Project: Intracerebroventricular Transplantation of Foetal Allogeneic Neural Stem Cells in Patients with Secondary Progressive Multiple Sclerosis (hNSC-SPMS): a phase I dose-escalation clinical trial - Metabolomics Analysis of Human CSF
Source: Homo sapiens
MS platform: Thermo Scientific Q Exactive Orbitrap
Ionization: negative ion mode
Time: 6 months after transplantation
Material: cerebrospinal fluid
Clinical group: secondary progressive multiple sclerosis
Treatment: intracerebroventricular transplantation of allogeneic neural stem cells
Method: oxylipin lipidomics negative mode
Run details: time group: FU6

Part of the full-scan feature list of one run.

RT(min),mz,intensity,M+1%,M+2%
0.91,144.8688,4.7e4,-,-
0.91,146.8658,4.4e4,-,-
0.91,342.9138,4.0e4,-,-
0.91,224.9990,3.6e4,-,-
0.92,148.0507,3.1e5,-,-
0.92,164.8386,1.8e5,-,-
0.92,110.0347,1.2e5,-,-
0.92,140.0456,1.0e5,-,-
0.92,160.0509,1.0e5,-,-
0.92,177.0775,8.6e4,-,-
0.92,108.0191,8.1e4,-,-
0.92,174.0666,7.9e4,-,-
0.92,149.0460,6.7e4,-,-
0.92,183.0269,6.1e4,-,-
0.92,174.9951,6.1e4,-,-
0.92,173.0460,5.8e4,-,-
0.92,340.9166,5.6e4,-,-
0.92,350.9456,5.6e4,-,-
0.92,216.0889,5.1e4,-,-
0.92,172.0622,4.9e4,-,-
0.92,149.0348,4.3e4,-,-
0.92,190.0617,4.2e4,-,-
0.92,172.0509,4.0e4,-,-
0.92,176.0460,3.9e4,-,-
0.92,158.0352,3.8e4,-,-
0.92,131.8753,3.8e4,-,-
0.92,204.0775,3.6e4,-,-
0.92,136.0506,2.4e5,-,-
0.92,127.0502,1.7e5,-,-
0.92,189.0777,1.1e5,-,-
0.92,146.0351,8.1e4,-,-
0.92,104.9526,7.0e4,-,-
0.92,110.0235,4.7e4,-,-
0.92,129.8699,3.2e4,-,-
0.93,121.0508,1.5e5,-,-
0.93,131.0352,1.3e5,-,-
0.93,151.0504,1.3e5,-,-
0.93,107.0238,1.2e5,-,-
0.93,137.0347,1.1e5,-,-
0.93,164.0346,9.7e4,-,-
0.93,118.0399,9.4e4,-,-
0.93,154.9274,8.6e4,-,-
0.93,134.0237,7.8e4,-,-
0.93,187.0620,7.5e4,-,-
0.93,111.0188,7.2e4,-,-
0.93,128.8704,6.5e4,-,-
0.93,230.9000,4.3e4,-,-
0.93,126.0298,4.1e4,-,-
0.93,142.9952,3.7e4,-,-
0.93,166.0501,3.7e4,-,-
0.93,228.0890,3.6e4,-,-
0.94,122.0348,2.4e5,-,-
0.94,121.0396,1.6e5,-,-
0.94,145.0512,1.4e5,-,-
0.94,162.0665,1.3e5,-,-
0.94,175.0619,1.3e5,-,-
0.94,157.0512,1.1e5,-,-
0.94,133.0511,1.0e5,-,-
0.94,135.0553,8.8e4,-,-
0.94,144.0557,8.1e4,-,-
0.94,164.0458,7.9e4,-,-
0.94,195.1134,6.5e4,-,-
0.94,162.0189,6.0e4,-,-
0.94,193.0726,4.8e4,-,-
0.94,288.8589,4.6e4,-,-
0.94,130.8675,4.3e4,-,-
0.94,298.8876,4.0e4,-,-
0.94,297.9186,3.0e4,-,-
0.94,308.9165,3.0e4,-,-
0.94,176.9000,3.0e4,-,-
0.94,232.0839,2.6e4,-,-
0.94,181.0501,1.2e5,-,-
0.94,238.9317,1.0e5,-,-
0.94,119.0239,9.1e4,-,-
0.94,116.0242,7.5e4,-,-
0.94,286.8619,5.5e4,-,-
0.94,205.8394,4.6e4,-,-
0.94,120.0192,4.6e4,-,-
0.94,207.0884,4.0e4,-,-
0.94,338.9480,3.6e4,-,-
0.94,199.0622,3.4e4,-,-
0.94,127.0138,3.0e4,-,-
0.95,134.0349,2.4e5,-,-
0.95,163.0618,1.9e5,-,-
0.95,102.9555,1.9e5,-,-
0.95,133.0397,1.4e5,-,-
0.95,306.9195,6.9e4,-,-
0.95,228.9028,6.9e4,-,-
0.95,201.0777,6.7e4,-,-
0.95,325.8878,6.5e4,-,-
0.95,296.8906,5.5e4,-,-
0.95,154.9178,4.8e4,-,-
0.95,138.0299,4.5e4,-,-
0.95,207.8364,4.5e4,-,-
0.95,214.0731,3.6e4,-,-
0.95,230.1046,3.4e4,-,-
0.95,183.0669,3.3e4,-,-
0.95,190.0729,3.3e4,-,-
0.95,196.0616,2.7e4,-,-
0.96,175.0137,1.8e5,-,-
0.96,113.0344,6.3e4,-,-
0.96,127.8725,5.5e4,-,-
0.96,170.8701,4.2e4,-,-
0.96,128.8770,3.9e4,-,-
0.96,136.0394,3.0e4,-,-
0.96,142.0653,1.1e5,-,-
0.96,129.8782,5.2e4,-,-
0.96,369.8777,3.3e4,-,-
0.97,169.0611,4.6e4,-,-
0.97,172.8672,2.8e4,-,-
0.97,183.9153,2.6e4,-,-
0.97,104.9268,6.0e4,-,-
0.97,112.0504,4.5e4,-,-
0.97,360.9746,4.0e4,-,-
0.97,383.9768,3.7e4,-,-
0.97,244.1203,2.5e4,-,-
0.98,189.9564,6.3e4,-,-
0.98,287.9417,4.7e4,-,-
0.99,245.9469,1.2e5,-,-
0.99,292.9871,5.1e4,-,-
0.99,339.1664,2.8e4,-,-
0.99,161.9613,1.5e5,-,-
0.99,145.9662,6.1e4,-,-
0.99,240.9288,3.7e4,-,-
0.99,312.9274,3.4e4,-,-
1.00,291.8854,5.8e4,-,-
1.00,154.8976,4.8e4,-,-
1.00,173.8684,4.2e4,-,-
1.00,213.0254,3.6e4,-,-
1.00,293.8831,3.6e4,-,-
1.00,242.0553,2.5e4,-,-
1.01,261.9420,3.1e5,-,-
1.01,167.0195,1.8e5,-,-
1.01,316.9481,8.7e4,-,-
1.01,240.0641,5.7e4,-,-
1.01,126.8799,5.0e4,-,-
1.01,170.9435,5.0e4,-,-
1.01,200.9487,4.9e4,-,-
1.01,136.9088,4.5e4,-,-
1.01,411.9591,3.5e4,-,-
1.01,248.9606,1.6e5,-,-
1.01,280.9894,1.3e5,-,-
1.01,164.9265,1.2e5,-,-
1.01,267.9291,1.2e5,-,-
1.01,357.9245,1.1e5,-,-
1.01,136.8935,6.3e4,-,-
1.01,213.0490,5.8e4,-,-
1.01,225.9154,5.6e4,-,-
1.01,148.9488,3.8e4,-,-
1.01,150.9880,3.5e4,-,-
1.01,585.9816,3.4e4,-,-
1.01,136.9314,2.9e4,-,-
1.01,144.9664,2.6e4,-,-
1.01,396.8914,2.5e4,-,-
1.01,196.8943,2.5e4,-,-
1.02,180.8990,5.7e4,-,-
1.02,139.9070,4.1e4,-,-
1.02,225.8973,3.0e4,-,-
1.02,374.9067,2.9e4,-,-
1.02,182.8999,2.7e4,-,-
1.02,403.9039,2.6e4,-,-
1.02,251.8856,2.5e4,-,-
1.03,244.8976,3.1e4,-,-
1.03,206.9723,2.4e4,-,-
1.03,122.0713,2.3e4,-,-
1.03,183.8973,6.0e4,-,-
1.03,290.9402,5.6e4,-,-
1.03,194.9732,5.5e4,-,-
1.03,156.9585,4.8e4,-,-
1.03,447.8941,3.5e4,-,-
1.03,348.9766,2.9e4,-,-
1.03,319.8725,2.8e4,-,-
1.04,379.9064,5.6e4,-,-
1.04,384.9352,3.2e4,-,-
1.04,310.9314,2.8e4,-,-
1.04,308.9167,2.5e4,-,-
1.04,205.0979,2.4e4,-,-
1.05,363.8809,3.1e4,-,-
1.05,328.9043,3.1e4,-,-
1.05,128.0706,3.1e4,-,-
1.05,226.9658,2.8e4,-,-
1.05,209.1041,2.6e4,-,-
1.05,255.1353,2.4e4,-,-
1.05,335.9167,9.7e4,-,-
1.05,383.1929,4.1e4,-,-
1.05,184.0973,2.5e4,-,-
1.05,150.9819,2.5e4,-,-
1.06,158.0814,6.4e4,-,-
1.06,199.0974,2.6e4,-,-
1.06,122.0600,2.0e4,-,-
1.07,125.8913,2.8e4,-,-
1.07,341.9082,2.7e4,-,-
1.07,168.0659,2.3e4,-,-
1.08,201.1129,2.7e4,-,-
1.08,310.9895,4.9e4,-,-
1.09,175.9882,6.8e4,-,-
1.09,236.9847,6.1e4,-,-
1.09,389.0059,5.2e4,-,-
1.09,237.0050,4.7e4,-,-
1.09,211.9467,4.3e4,-,-
1.09,227.0534,4.2e4,-,-
1.09,378.9769,4.0e4,-,-
1.09,315.0013,3.6e4,-,-
1.09,188.9857,3.6e4,-,-
1.09,259.9466,3.2e4,-,-
1.09,243.0601,2.7e4,-,-
1.09,287.0281,2.4e4,-,-
1.09,121.0589,2.2e4,-,-
1.09,125.8990,2.2e4,-,-
1.10,383.9765,2.8e5,15,-
1.10,247.0137,1.7e5,-,-
1.10,206.9513,1.6e5,-,-
1.10,361.9946,1.5e5,-,-
1.10,243.0848,1.4e5,-,-
1.10,209.9496,1.3e5,-,-
1.10,237.0144,1.1e5,-,-
1.10,216.9802,9.9e4,-,-
1.10,288.0305,8.7e4,-,-
1.10,321.0182,8.3e4,-,-
1.10,315.0599,8.1e4,-,-
1.10,224.0313,7.0e4,-,-
1.10,259.9990,6.3e4,-,-
1.10,253.0307,6.2e4,-,-
1.10,261.9783,5.6e4,-,-
1.10,325.0883,5.4e4,-,-
1.10,331.0649,4.8e4,-,-
1.10,393.0760,4.4e4,-,-
1.10,199.9777,4.4e4,-,-
1.10,383.0470,3.5e4,-,-
1.10,208.9480,3.4e4,-,-
1.10,318.0047,3.2e4,-,-
1.10,287.9664,3.2e4,-,-
1.10,262.9457,3.0e4,-,-
1.10,285.1064,3.0e4,-,-
1.10,251.9495,2.7e4,-,-
1.10,286.9691,2.6e4,-,-
1.10,138.0550,1.2e5,-,-
1.10,181.0976,7.5e4,-,-
1.10,219.9786,7.5e4,-,-
1.10,208.9529,6.5e4,-,-
1.10,441.9352,5.8e4,-,-
1.10,451.9640,5.4e4,-,-
1.10,233.1043,5.3e4,-,-
1.10,118.0498,5.1e4,-,-
1.10,170.0927,5.0e4,-,-
1.10,353.0470,4.5e4,-,-
1.10,202.0329,4.4e4,-,-
1.10,579.1799,3.9e4,-,-
1.10,156.0658,3.5e4,-,-
1.10,218.0933,3.5e4,-,-
1.10,207.0250,3.2e4,-,-
1.10,205.0295,3.2e4,-,-
1.10,210.9478,3.2e4,-,-
1.10,241.9206,3.2e4,-,-
1.10,198.0781,2.9e4,-,-
1.10,172.0509,2.7e4,-,-
1.10,122.0237,2.4e4,-,-
1.11,172.9903,1.1e5,-,-
1.11,354.9564,3.1e4,-,-
1.12,150.0663,2.9e5,-,-
1.12,166.0978,1.0e5,-,-
1.12,269.1009,6.3e4,-,-
1.12,171.0768,4.1e4,-,-
1.12,105.0445,7.9e4,-,-
1.12,263.1040,4.3e4,-,-
1.12,209.1041,3.4e4,-,-
1.12,228.0890,2.6e4,-,-
1.12,170.9436,2.5e4,-,-
1.13,363.8903,2.4e4,-,-
1.13,427.2189,2.9e4,-,-
1.13,447.8940,2.9e4,-,-
1.13,108.0554,2.5e4,-,-
1.14,189.0110,2.8e4,-,-
1.14,137.8913,2.6e4,-,-
1.14,166.0865,2.2e4,-,-
1.15,259.1201,3.2e4,-,-
1.15,122.0712,2.7e4,-,-
1.15,183.0667,2.4e4,-,-
1.15,205.0979,2.3e4,-,-
1.16,244.9976,6.4e4,-,-
1.16,190.0729,3.4e4,-,-
1.16,190.0617,2.3e4,-,-
1.16,200.0934,2.2e4,-,-
1.16,117.0447,2.2e4,-,-
1.17,168.0771,6.7e4,-,-
1.17,232.1202,3.1e4,-,-
1.17,131.0432,2.6e4,-,-
1.17,447.0644,2.6e4,-,-
1.17,403.9038,2.5e4,-,-
1.17,256.1206,2.5e4,-,-
1.17,125.8913,2.0e4,-,-
1.17,164.0709,2.0e4,-,-
1.18,151.0697,2.7e4,-,-
1.18,171.9460,2.5e4,-,-
1.18,128.8770,2.2e4,-,-
1.18,165.0186,2.2e4,-,-
1.18,116.0341,2.2e4,-,-
1.18,164.9304,2.0e4,-,-
1.19,136.9313,3.6e4,-,-
1.19,161.8933,3.8e4,-,-
1.19,213.0776,2.5e4,-,-
1.19,125.8984,2.2e4,-,-
1.20,242.0555,2.5e4,-,-
1.20,215.1287,2.1e4,-,-
1.21,226.0067,3.6e4,-,-
1.21,179.0930,3.6e4,-,-
1.21,258.1361,2.1e4,-,-
1.21,174.0773,2.1e4,-,-
1.21,131.0351,1.0e5,-,-
1.21,136.8934,5.3e4,-,-
1.21,186.9289,5.1e4,-,-
1.21,326.9035,2.4e4,-,-
1.21,227.0039,2.4e4,-,-
1.21,242.1047,2.2e4,-,-
1.21,238.1198,2.1e4,-,-
1.21,121.0589,2.0e4,-,-
1.23,210.1244,3.2e4,-,-
1.23,255.0849,2.0e4,-,-
1.23,373.9946,1.9e4,-,-
1.23,225.0074,2.3e5,-,-
1.23,187.0137,1.0e5,-,-
1.23,108.0442,6.5e4,-,-
1.23,241.0689,5.6e4,-,-
1.23,241.1194,4.2e4,-,-
1.23,275.1516,2.3e4,-,-
1.23,195.0883,1.9e4,-,-
1.24,197.0426,1.3e5,-,-
1.24,254.9170,2.6e4,-,-
1.24,259.0139,2.5e4,-,-
1.24,218.1045,2.2e4,-,-
1.24,114.0742,2.0e4,-,-
1.25,150.9819,4.2e4,-,-
1.25,189.1127,2.3e4,-,-
1.25,186.8650,2.1e4,-,-
1.25,363.8806,1.9e4,-,-
1.26,360.9745,2.4e4,-,-
1.26,244.8976,2.4e4,-,-
1.26,192.1137,4.3e4,-,-
1.26,254.9266,4.3e4,-,-
1.26,328.9041,3.9e4,-,-
1.26,310.9313,3.0e4,-,-
1.26,237.1357,2.0e4,-,-
1.26,187.9411,1.9e4,-,-
1.27,164.9563,6.0e4,-,-
1.27,397.8889,4.0e4,-,-
1.27,180.9231,2.7e4,-,-
1.27,226.9659,2.5e4,-,-
1.28,286.9699,2.5e4,-,-
1.29,136.8931,4.0e4,-,-
1.29,207.8364,2.0e4,-,-
1.30,131.0351,8.1e4,-,-
1.30,196.9714,2.1e4,-,-
1.30,137.8913,2.0e4,-,-
1.30,248.1406,3.1e4,-,-
1.30,156.0769,2.2e4,-,-
1.31,183.1132,5.5e4,-,-
1.31,297.9010,3.4e4,-,-
1.31,226.9972,2.7e4,-,-
1.31,384.9357,2.3e4,-,-
1.31,258.9160,2.3e4,-,-
1.31,125.8983,2.2e4,-,-
1.31,150.0119,2.1e4,-,-
1.32,136.8935,4.8e4,-,-
1.32,199.0579,3.8e4,-,-
1.32,365.8883,3.4e4,-,-
1.32,165.0186,2.3e4,-,-
1.32,132.0444,2.2e4,-,-
1.32,329.9015,4.4e4,-,-
1.32,209.1291,2.9e4,-,-
1.32,177.1027,2.0e4,-,-
1.33,243.0845,2.0e4,-,-
1.34,261.9143,4.8e4,-,-
1.34,225.8972,3.1e4,-,-
1.34,189.0296,3.0e4,-,-
1.34,396.8912,2.6e4,-,-
1.34,394.8909,2.5e4,-,-
1.34,246.1250,1.9e4,-,-
1.34,190.9279,1.3e5,-,-
1.34,180.9726,1.1e5,-,-
1.34,143.0453,9.1e4,-,-
1.34,179.0707,2.2e4,-,-
1.35,431.1236,1.9e4,-,-
1.36,131.0351,7.3e4,-,-
1.36,260.9163,2.7e4,-,-
1.36,159.8930,6.2e4,-,-
1.36,123.9453,2.3e4,-,-
1.36,271.2282,2.2e4,-,-
1.36,117.0447,2.1e4,-,-
1.36,114.0742,2.1e4,-,-
1.37,140.0707,1.2e5,-,-
1.37,151.0867,5.7e4,-,-
1.37,339.9197,4.0e4,-,-
1.37,188.9486,3.7e4,-,-
1.37,335.9607,2.6e4,-,-
1.37,447.0829,2.1e4,-,-
1.37,130.0862,2.1e4,-,-
1.38,178.9771,1.4e5,-,-
1.38,124.0393,6.3e4,-,-
1.38,180.9234,2.7e4,-,-
1.38,175.9588,2.2e4,-,-
